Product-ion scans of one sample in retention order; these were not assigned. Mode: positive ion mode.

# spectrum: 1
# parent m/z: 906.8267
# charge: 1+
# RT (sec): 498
m/e          abundance
-------------------------
90.9766      0.377
158.9642     0.456
226.9514     1.000
362.9263     0.183
430.9133     0.100

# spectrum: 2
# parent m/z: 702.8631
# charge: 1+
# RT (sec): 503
m/e          abundance
-------------------------
90.9766      0.643
158.9641     0.682
226.9515     1.000
294.9386     0.057
362.9262     0.155

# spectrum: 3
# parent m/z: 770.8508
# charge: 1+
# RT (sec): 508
m/e          abundance
-------------------------
90.9765      0.438
158.9641     0.525
226.9515     1.000
294.9377     0.043
362.9260     0.184
430.9130     0.047

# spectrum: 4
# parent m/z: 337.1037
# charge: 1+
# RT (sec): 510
m/e          abundance
-------------------------
64.9778      0.052
71.9510      0.033
80.9475      0.040
85.9017      0.039
90.9765      0.283
143.9804     0.041
144.9738     0.040
158.9648     0.057
184.8892     0.325
198.1830     0.038
217.7725     0.042
337.1043     1.000

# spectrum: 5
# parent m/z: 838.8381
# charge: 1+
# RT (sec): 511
m/e          abundance
-------------------------
90.9766      0.412
158.9640     0.601
226.9515     1.000
362.9262     0.169
430.9149     0.094

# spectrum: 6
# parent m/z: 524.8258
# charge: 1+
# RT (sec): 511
m/e          abundance
-------------------------
90.9762      0.048
184.8887     1.000
252.8758     0.782
320.8642     0.587
321.8667     0.057
360.0666     0.046
372.2350     0.047

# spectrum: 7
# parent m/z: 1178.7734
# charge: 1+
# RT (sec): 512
m/e          abundance
-------------------------
66.0267      0.050
90.9765      0.368
138.0103     0.068
158.9641     0.502
226.9516     1.000
362.9257     0.094
385.2778     0.068
430.9151     0.078
648.9897     0.059
704.1476     0.067
757.6437     0.067
955.1647     0.061

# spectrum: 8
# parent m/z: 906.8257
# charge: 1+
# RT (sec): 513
m/e          abundance
-------------------------
90.9766      0.398
158.9642     0.505
226.9516     1.000
362.9269     0.184
430.9132     0.089

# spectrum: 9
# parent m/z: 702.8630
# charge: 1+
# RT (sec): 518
m/e          abundance
-------------------------
90.9766      0.493
158.9641     0.560
226.9515     1.000
294.9375     0.056
362.9264     0.167

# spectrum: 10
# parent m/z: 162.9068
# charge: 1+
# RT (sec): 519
m/e          abundance
-------------------------
58.0654      0.167
105.0333     1.000
139.9876     0.291

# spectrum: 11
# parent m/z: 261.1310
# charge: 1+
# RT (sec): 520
m/e          abundance
-------------------------
57.0702      0.035
73.8983      0.025
80.9479      0.061
90.9764      0.058
95.0153      0.024
149.0239     0.114
261.1314     1.000

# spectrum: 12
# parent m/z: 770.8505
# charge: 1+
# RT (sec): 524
m/e          abundance
-------------------------
90.9766      0.502
158.9640     0.590
226.9514     1.000
294.9382     0.042
362.9254     0.126
430.9145     0.056

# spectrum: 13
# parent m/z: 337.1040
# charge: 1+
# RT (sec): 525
m/e          abundance
-------------------------
63.0592      0.043
64.9777      0.057
90.9765      0.256
158.9639     0.180
184.8889     0.304
197.0468     0.045
237.1656     0.046
296.1491     0.073
337.1042     1.000

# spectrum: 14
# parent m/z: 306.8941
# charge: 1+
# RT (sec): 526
m/e          abundance
-------------------------
62.9822      0.194
80.9423      0.052
90.9766      1.000
129.9876     0.495
130.9735     0.043
187.8854     0.047
203.9397     0.043
272.2206     0.047

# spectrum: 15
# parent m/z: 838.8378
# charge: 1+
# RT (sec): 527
m/e          abundance
-------------------------
90.9765      0.360
158.9641     0.534
226.9515     1.000
362.9264     0.152
430.9140     0.115

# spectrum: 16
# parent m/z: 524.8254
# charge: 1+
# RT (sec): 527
m/e          abundance
-------------------------
184.8887     1.000
185.8894     0.041
252.8761     0.854
320.8622     0.382
388.8527     0.043

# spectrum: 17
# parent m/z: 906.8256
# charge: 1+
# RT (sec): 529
m/e          abundance
-------------------------
90.9766      0.438
158.9641     0.475
226.9515     1.000
362.9261     0.182
430.9141     0.139

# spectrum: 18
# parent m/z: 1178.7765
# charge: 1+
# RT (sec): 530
m/e          abundance
-------------------------
90.9767      0.230
158.9641     0.440
226.9516     1.000
340.1653     0.045
362.9263     0.122
872.5519     0.042

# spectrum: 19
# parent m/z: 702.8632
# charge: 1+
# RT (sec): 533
m/e          abundance
-------------------------
90.9766      0.490
158.9641     0.559
226.9516     1.000
294.9380     0.044
362.9264     0.145

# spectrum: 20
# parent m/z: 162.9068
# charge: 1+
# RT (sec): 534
m/e          abundance
-------------------------
80.9480      0.284
101.9985     0.225
103.9022     0.246
105.0334     0.484
113.9632     0.291
122.0715     0.355
139.9877     1.000

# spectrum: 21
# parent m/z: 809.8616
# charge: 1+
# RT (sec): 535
m/e          abundance
-------------------------
90.9767      0.572
102.9910     0.072
129.9874     0.881
158.9639     0.638
197.9762     0.201
226.9515     0.911
265.9621     1.000
300.7084     0.061
312.3490     0.066
334.2662     0.069
362.9290     0.093
378.1871     0.071
401.9374     0.149
534.4876     0.066

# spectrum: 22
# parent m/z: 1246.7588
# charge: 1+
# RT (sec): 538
m/e          abundance
-------------------------
90.9767      0.301
158.9640     0.351
226.9514     1.000
362.9252     0.060
430.9112     0.060
761.1556     0.045
949.5099     0.048

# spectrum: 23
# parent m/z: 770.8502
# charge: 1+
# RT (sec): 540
m/e          abundance
-------------------------
90.9766      0.544
158.9641     0.552
226.9516     1.000
294.9385     0.042
362.9266     0.171
430.9127     0.052

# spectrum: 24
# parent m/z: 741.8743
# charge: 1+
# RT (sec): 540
m/e          abundance
-------------------------
62.9822      0.045
90.9766      0.547
128.9541     0.061
129.9876     1.000
158.9642     0.542
197.9748     0.193
226.9520     0.730
265.9623     0.905
291.9614     0.041
326.3097     0.048
401.9377     0.060
423.3039     0.046

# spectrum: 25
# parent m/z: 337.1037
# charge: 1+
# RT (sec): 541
m/e          abundance
-------------------------
64.9777      0.060
80.9481      0.036
90.9766      0.710
91.9248      0.060
91.9797      0.083
116.8869     0.036
122.8786     0.041
126.9224     0.037
132.9870     0.069
158.9638     0.329
159.9679     0.072
184.8888     0.455
200.8632     0.070
226.9507     0.180
296.1511     0.071
337.1041     1.000

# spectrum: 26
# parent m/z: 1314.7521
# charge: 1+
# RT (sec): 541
m/e          abundance
-------------------------
90.9766      0.326
158.9645     0.424
226.9512     1.000
319.2615     0.064
362.9263     0.099
506.7173     0.062

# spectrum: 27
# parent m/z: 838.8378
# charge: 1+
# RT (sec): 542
m/e          abundance
-------------------------
90.9766      0.413
158.9640     0.508
226.9514     1.000
294.9373     0.041
362.9265     0.192
430.9131     0.107

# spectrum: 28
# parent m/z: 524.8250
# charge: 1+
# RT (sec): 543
m/e          abundance
-------------------------
184.8887     1.000
252.8761     0.682
320.8637     0.466

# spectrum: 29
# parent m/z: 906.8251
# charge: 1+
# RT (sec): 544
m/e          abundance
-------------------------
90.9766      0.410
158.9640     0.586
226.9515     1.000
362.9264     0.165
430.9133     0.131

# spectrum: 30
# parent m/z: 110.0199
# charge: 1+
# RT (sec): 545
m/e          abundance
-------------------------
77.9988      0.052
87.0041      1.000
88.0042      0.068
96.0092      0.160
97.0095      0.054

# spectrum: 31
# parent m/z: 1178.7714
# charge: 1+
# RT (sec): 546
m/e          abundance
-------------------------
90.9765      0.288
158.9642     0.476
226.9514     1.000
362.9248     0.168
430.9121     0.043

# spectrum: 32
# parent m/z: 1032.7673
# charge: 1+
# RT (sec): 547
m/e          abundance
-------------------------
65.0124      0.055
80.9478      0.091
90.9764      0.375
158.9635     0.379
216.9230     0.297
226.9510     1.000
300.3427     0.056
340.3548     0.060
420.8841     0.107
634.6230     0.056
679.1413     0.065
777.0270     0.077
787.9739     0.068
872.2731     0.077
902.2758     0.067

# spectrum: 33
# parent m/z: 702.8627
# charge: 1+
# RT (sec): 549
m/e          abundance
-------------------------
90.9765      0.489
158.9640     0.572
226.9514     1.000
362.9263     0.134

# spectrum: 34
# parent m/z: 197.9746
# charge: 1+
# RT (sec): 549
m/e          abundance
-------------------------
62.9821      1.000
90.9765      0.112
129.9875     0.805
180.1382     0.044

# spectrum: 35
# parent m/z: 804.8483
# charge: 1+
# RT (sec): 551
m/e          abundance
-------------------------
90.9766      0.663
96.1325      0.041
158.9639     0.620
210.7644     0.054
226.9517     1.000
298.9072     0.045
362.9257     0.059

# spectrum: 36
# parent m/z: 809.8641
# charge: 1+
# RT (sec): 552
m/e          abundance
-------------------------
62.9821      0.094
90.9765      0.556
100.0538     0.047
129.9876     0.827
158.9643     0.694
197.9756     0.174
226.9516     1.000
265.9622     0.784
332.3633     0.046
362.9267     0.060
401.9360     0.077
404.4092     0.048
430.9127     0.059

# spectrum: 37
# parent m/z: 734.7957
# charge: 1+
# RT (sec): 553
m/e          abundance
-------------------------
90.9765      0.514
158.9641     0.577
226.9515     1.000
362.9262     0.106

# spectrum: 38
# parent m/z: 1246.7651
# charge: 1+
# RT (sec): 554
m/e          abundance
-------------------------
87.9716      0.046
90.9766      0.228
148.8639     0.044
158.9638     0.436
226.9515     1.000
362.9258     0.048
421.7299     0.044
430.9152     0.073
530.2498     0.050
768.9149     0.045
885.8530     0.050
919.1444     0.055
1044.3447    0.053

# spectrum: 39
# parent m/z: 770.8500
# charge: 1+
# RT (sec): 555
m/e          abundance
-------------------------
90.9766      0.491
158.9641     0.545
226.9515     1.000
362.9265     0.179
430.9156     0.070

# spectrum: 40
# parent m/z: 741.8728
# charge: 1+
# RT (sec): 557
m/e          abundance
-------------------------
62.9821      0.056
90.9766      0.638
129.9875     0.781
158.9641     0.486
197.9748     0.235
226.9518     0.757
265.9621     1.000
401.9391     0.047
482.6871     0.042
725.6792     0.040

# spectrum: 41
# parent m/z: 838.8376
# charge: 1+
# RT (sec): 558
m/e          abundance
-------------------------
90.9766      0.394
158.9641     0.520
226.9516     1.000
362.9259     0.165
430.9136     0.114

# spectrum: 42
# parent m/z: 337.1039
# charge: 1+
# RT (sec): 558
m/e          abundance
-------------------------
62.9182      0.044
64.9778      0.066
68.0154      0.053
90.9766      1.000
132.9864     0.049
158.9640     0.446
160.9692     0.054
168.8232     0.059
184.8892     0.368
224.8820     0.057
226.9514     0.283
296.1498     0.099
337.1043     0.938

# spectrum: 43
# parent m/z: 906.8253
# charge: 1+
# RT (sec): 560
m/e          abundance
-------------------------
90.9766      0.382
158.9641     0.523
226.9516     1.000
362.9261     0.169
430.9127     0.151

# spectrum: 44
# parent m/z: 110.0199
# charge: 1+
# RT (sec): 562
m/e          abundance
-------------------------
69.0450      0.052
77.9989      0.051
87.0041      1.000
88.0042      0.054
96.0092      0.142
97.0097      0.084

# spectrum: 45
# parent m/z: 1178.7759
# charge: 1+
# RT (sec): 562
m/e          abundance
-------------------------
90.9766      0.324
158.9642     0.517
226.9519     1.000
306.8568     0.047
362.9242     0.054
430.9153     0.076
444.7098     0.049
523.8721     0.047

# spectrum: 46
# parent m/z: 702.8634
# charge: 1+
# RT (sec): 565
m/e          abundance
-------------------------
90.9766      0.479
158.9640     0.560
226.9515     1.000
294.9378     0.048
362.9268     0.143

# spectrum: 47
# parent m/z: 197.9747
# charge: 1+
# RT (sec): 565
m/e          abundance
-------------------------
62.9821      1.000
90.9764      0.084
129.9876     0.872
158.1544     0.041

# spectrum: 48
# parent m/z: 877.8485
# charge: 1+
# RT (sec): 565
m/e          abundance
-------------------------
59.0413      0.040
59.9638      0.049
66.9883      0.044
90.9766      0.432
129.9872     0.619
138.1232     0.053
158.9641     0.552
164.1040     0.057
197.9762     0.173
226.9518     1.000
265.9625     0.899
401.9384     0.093
469.9218     0.064
482.2146     0.065
858.0594     0.066
865.2357     0.071

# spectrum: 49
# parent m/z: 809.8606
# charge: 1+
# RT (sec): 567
m/e          abundance
-------------------------
62.9821      0.043
90.9767      0.497
129.9876     0.757
158.9638     0.530
178.9344     0.043
197.9754     0.235
226.9513     0.769
265.9619     1.000
333.9485     0.043
362.9266     0.070
383.8205     0.044
401.9400     0.172
469.9243     0.050
514.1146     0.056
524.3199     0.053

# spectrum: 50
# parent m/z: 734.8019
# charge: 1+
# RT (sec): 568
m/e          abundance
-------------------------
90.9766      0.568
158.9640     0.641
226.9515     1.000
226.9722     0.048
362.9270     0.065

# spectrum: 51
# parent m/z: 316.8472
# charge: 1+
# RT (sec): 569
m/e          abundance
-------------------------
53.9885      0.056
80.9479      1.000
85.0193      0.052
90.9767      0.134
118.1294     0.056
132.8848     0.068
177.1236     0.060
197.1948     0.061

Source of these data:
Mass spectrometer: Q Exactive
Study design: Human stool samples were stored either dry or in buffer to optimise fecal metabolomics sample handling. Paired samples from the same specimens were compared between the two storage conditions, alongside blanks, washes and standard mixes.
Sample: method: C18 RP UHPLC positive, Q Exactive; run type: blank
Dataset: Neurogerm Core buffer-stored samples.
